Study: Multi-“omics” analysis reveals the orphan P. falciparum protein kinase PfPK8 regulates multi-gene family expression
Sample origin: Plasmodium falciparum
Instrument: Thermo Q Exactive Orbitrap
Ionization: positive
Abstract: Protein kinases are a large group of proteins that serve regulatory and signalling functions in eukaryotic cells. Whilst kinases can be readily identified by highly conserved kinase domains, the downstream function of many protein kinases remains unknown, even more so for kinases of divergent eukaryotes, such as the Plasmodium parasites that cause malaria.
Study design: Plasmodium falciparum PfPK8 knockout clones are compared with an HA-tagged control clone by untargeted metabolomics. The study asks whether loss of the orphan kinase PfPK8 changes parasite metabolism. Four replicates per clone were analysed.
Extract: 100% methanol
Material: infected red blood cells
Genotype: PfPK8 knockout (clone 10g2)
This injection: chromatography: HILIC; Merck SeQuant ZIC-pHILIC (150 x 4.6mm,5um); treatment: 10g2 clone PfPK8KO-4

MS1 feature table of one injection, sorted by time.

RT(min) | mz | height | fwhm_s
5.35 | 878.814 | 2.8e5 | 9
5.35 | 558.509 | 2.3e5 | 15
5.36 | 802.628 | 1.2e6 | 10
5.36 | 788.768 | 9.2e5 | 20
5.36 | 268.191 | 6.6e5 | 10
5.36 | 87.287 | 6.2e5 | 13
5.36 | 89.842 | 5.4e5 | 22
5.36 | 1202.335 | 5.4e5 | 15
5.36 | 1206.321 | 5.2e5 | 7
5.38 | 848.769 | 8.3e5 | 9
5.38 | 758.222 | 7.4e5 | 5
5.39 | 171.149 | 6.0e5 | 7
5.39 | 649.630 | 5.8e5 | 23
5.41 | 342.309 | 8.2e5 | 10
5.41 | 733.614 | 3.6e5 | 22
5.41 | 223.096 | 2.6e5 | 7
5.41 | 161.096 | 1.9e5 | 6
5.41 | 104.070 | 1.9e5 | 7
5.42 | 606.553 | 5.5e5 | 4
5.44 | 1128.314 | 8.5e5 | 20
5.44 | 184.067 | 2.8e5 | 23
5.45 | 788.693 | 3.7e5 | 11
5.45 | 381.297 | 2.6e5 | 9
5.47 | 344.201 | 6.5e5 | 5
5.47 | 899.789 | 5.7e5 | 12
5.49 | 87.511 | 9.5e5 | 5
5.49 | 693.524 | 5.6e5 | 3
5.49 | 269.161 | 2.0e5 | 9
5.50 | 815.630 | 2.8e5 | 19
5.50 | 146.980 | 2.8e5 | 6
5.50 | 600.555 | 2.6e5 | 8
5.50 | 217.107 | 2.6e5 | 43
5.52 | 769.555 | 1.3e6 | 86
5.52 | 771.572 | 1.1e6 | 12
5.52 | 1131.305 | 1.0e6 | 8
5.52 | 795.574 | 9.9e5 | 21
5.52 | 339.290 | 9.8e5 | 23
5.52 | 86.066 | 9.4e5 | 15
5.52 | 1129.315 | 8.6e5 | 29
5.52 | 838.627 | 8.2e5 | 10
5.52 | 982.272 | 8.2e5 | 17
5.52 | 1058.284 | 7.3e5 | 10
5.52 | 166.050 | 6.3e5 | 3
5.52 | 429.373 | 5.9e5 | 7
5.52 | 86.178 | 4.0e5 | 68
5.52 | 759.644 | 3.4e5 | 9
5.52 | 214.090 | 3.2e5 | 10
5.52 | 615.572 | 3.0e5 | 7
5.52 | 480.346 | 2.0e5 | 6
5.53 | 792.558 | 1.0e6 | 24
5.53 | 577.518 | 9.8e5 | 8
5.53 | 752.559 | 9.7e5 | 15
5.53 | 213.098 | 5.1e5 | 6
5.53 | 813.548 | 2.7e5 | 11
5.55 | 87.847 | 4.7e5 | 10
5.55 | 204.123 | 1.7e5 | 6
5.56 | 760.772 | 9.8e5 | 10
5.56 | 689.558 | 4.7e5 | 14
5.56 | 453.344 | 2.3e5 | 13
5.58 | 760.399 | 7.9e5 | 6
5.58 | 89.842 | 4.6e5 | 11
5.59 | 654.112 | 5.1e5 | 8
5.59 | 238.114 | 2.8e5 | 7
5.62 | 605.550 | 8.7e5 | 38
5.62 | 219.134 | 6.4e5 | 6
5.62 | 675.543 | 4.6e5 | 15
5.62 | 369.240 | 4.3e5 | 39
5.62 | 688.586 | 2.3e5 | 11
5.64 | 397.271 | 8.3e5 | 4
5.64 | 764.532 | 4.4e5 | 21
5.64 | 280.263 | 4.3e5 | 15
5.64 | 538.520 | 2.2e5 | 7
5.64 | 333.291 | 2.1e5 | 8
5.66 | 813.549 | 3.8e5 | 6
5.66 | 735.505 | 2.9e5 | 8
5.67 | 239.237 | 5.5e5 | 17
5.69 | 1132.302 | 6.6e5 | 12
5.69 | 179.106 | 4.6e5 | 38
5.70 | 1055.295 | 1.1e6 | 10
5.70 | 761.440 | 9.3e5 | 25
5.70 | 223.096 | 7.6e5 | 6
5.70 | 260.149 | 7.5e5 | 8
5.70 | 166.050 | 6.0e5 | 8
5.70 | 87.287 | 5.7e5 | 6
5.70 | 1206.319 | 5.6e5 | 16
5.70 | 350.317 | 5.4e5 | 11
5.70 | 87.846 | 5.1e5 | 9
5.70 | 755.541 | 4.8e5 | 9
5.70 | 161.096 | 4.4e5 | 8
5.70 | 734.431 | 3.6e5 | 9
5.70 | 838.555 | 2.8e5 | 9
5.70 | 585.529 | 1.9e5 | 5
5.72 | 792.635 | 7.2e5 | 14
5.72 | 633.528 | 4.7e5 | 7
5.72 | 649.631 | 2.6e5 | 17
5.74 | 215.139 | 1.3e6 | 25
5.74 | 87.511 | 1.1e6 | 19
5.74 | 86.066 | 8.1e5 | 8
5.74 | 907.261 | 4.9e5 | 19
5.74 | 189.123 | 4.9e5 | 12
5.74 | 87.287 | 4.4e5 | 19
5.74 | 383.330 | 2.2e5 | 20
5.74 | 339.345 | 2.0e5 | 26
5.74 | 247.166 | 1.9e5 | 9
5.75 | 642.597 | 1.0e6 | 62
5.75 | 104.070 | 4.7e5 | 9
5.75 | 1058.287 | 4.6e5 | 17
5.75 | 171.101 | 2.3e5 | 18
5.77 | 343.161 | 5.6e5 | 9
5.77 | 615.573 | 2.8e5 | 26
5.77 | 193.600 | 2.3e5 | 28
5.80 | 753.561 | 4.5e5 | 8
5.81 | 86.066 | 6.8e5 | 7
5.83 | 761.735 | 7.8e5 | 17
5.83 | 750.593 | 6.5e5 | 6
5.83 | 788.769 | 6.5e5 | 13
5.83 | 627.575 | 4.6e5 | 5
5.83 | 161.096 | 2.1e5 | 6
5.84 | 279.159 | 5.9e5 | 8
5.84 | 793.557 | 3.8e5 | 11
5.84 | 441.253 | 1.7e5 | 9
5.86 | 130.050 | 3.6e5 | 29
5.86 | 111.044 | 1.6e5 | 9
5.88 | 1129.315 | 1.1e6 | 58
5.88 | 302.150 | 6.5e5 | 5
5.88 | 151.096 | 6.5e5 | 94
5.88 | 817.709 | 4.6e5 | 14
5.88 | 735.504 | 2.9e5 | 8
5.88 | 678.507 | 2.9e5 | 17
5.88 | 130.966 | 2.9e5 | 5
5.88 | 353.266 | 2.8e5 | 9
5.88 | 184.067 | 2.4e5 | 24
5.89 | 650.641 | 2.2e5 | 13
5.89 | 340.293 | 1.5e5 | 9
5.91 | 214.090 | 4.0e5 | 6
5.91 | 688.586 | 3.8e5 | 14
5.92 | 816.644 | 3.9e5 | 24
5.94 | 734.638 | 2.5e5 | 12
5.94 | 841.714 | 2.0e5 | 9
5.96 | 87.176 | 6.2e5 | 9
5.96 | 1202.332 | 5.9e5 | 13
5.96 | 86.066 | 5.8e5 | 11
5.96 | 284.222 | 1.9e5 | 7
5.96 | 185.128 | 1.7e5 | 7
5.97 | 585.528 | 1.5e5 | 6
5.99 | 615.404 | 3.8e5 | 14
6.00 | 814.560 | 2.5e5 | 9
6.00 | 759.501 | 2.4e5 | 9
6.00 | 763.528 | 2.2e5 | 15
6.00 | 1207.329 | 2.0e5 | 7
6.02 | 760.701 | 1.0e6 | 21
6.02 | 87.511 | 7.2e5 | 18
6.02 | 609.527 | 3.8e5 | 7
6.02 | 402.268 | 3.6e5 | 14
6.02 | 984.270 | 3.5e5 | 8
6.05 | 693.528 | 4.8e5 | 4
6.05 | 441.253 | 4.1e5 | 6
6.05 | 177.127 | 4.0e5 | 18
6.05 | 838.555 | 1.9e5 | 11
6.06 | 161.096 | 4.8e5 | 8
6.06 | 239.237 | 1.3e5 | 6
6.08 | 760.761 | 6.2e5 | 11
6.08 | 223.096 | 4.8e5 | 8
6.10 | 603.535 | 4.3e5 | 22
6.10 | 803.634 | 4.0e5 | 15
6.13 | 86.066 | 6.1e5 | 6
6.13 | 87.846 | 3.9e5 | 5
6.13 | 841.714 | 3.5e5 | 5
6.13 | 735.641 | 2.1e5 | 15
6.14 | 87.176 | 5.6e5 | 10
6.14 | 90.409 | 3.8e5 | 12
6.16 | 496.340 | 2.0e5 | 11
6.16 | 290.160 | 1.5e5 | 7
6.17 | 86.066 | 4.5e5 | 7
6.17 | 729.527 | 2.4e5 | 15
6.17 | 524.371 | 1.4e5 | 7
6.19 | 440.250 | 1.2e6 | 54
6.19 | 797.587 | 3.1e5 | 7
6.19 | 764.531 | 3.0e5 | 24
6.19 | 689.559 | 1.5e5 | 6
6.20 | 234.134 | 1.7e5 | 6
6.20 | 706.595 | 1.6e5 | 6
6.22 | 765.610 | 6.4e5 | 7
6.22 | 760.399 | 4.6e5 | 22
6.22 | 734.638 | 2.5e5 | 7
6.24 | 87.847 | 3.2e5 | 11
6.24 | 530.282 | 2.9e5 | 9
6.24 | 905.834 | 2.7e5 | 10
6.24 | 215.128 | 1.3e5 | 9
6.25 | 219.134 | 3.4e5 | 13
6.25 | 793.559 | 3.1e5 | 8
6.25 | 90.633 | 2.1e5 | 24
6.25 | 837.771 | 1.7e5 | 4
6.25 | 86.178 | 1.6e5 | 7
6.25 | 1030.801 | 1.4e5 | 7
6.27 | 761.445 | 3.9e5 | 15
6.27 | 378.212 | 3.4e5 | 12
6.28 | 302.150 | 3.4e5 | 6
6.28 | 664.583 | 3.0e5 | 9
6.28 | 834.752 | 1.4e5 | 5
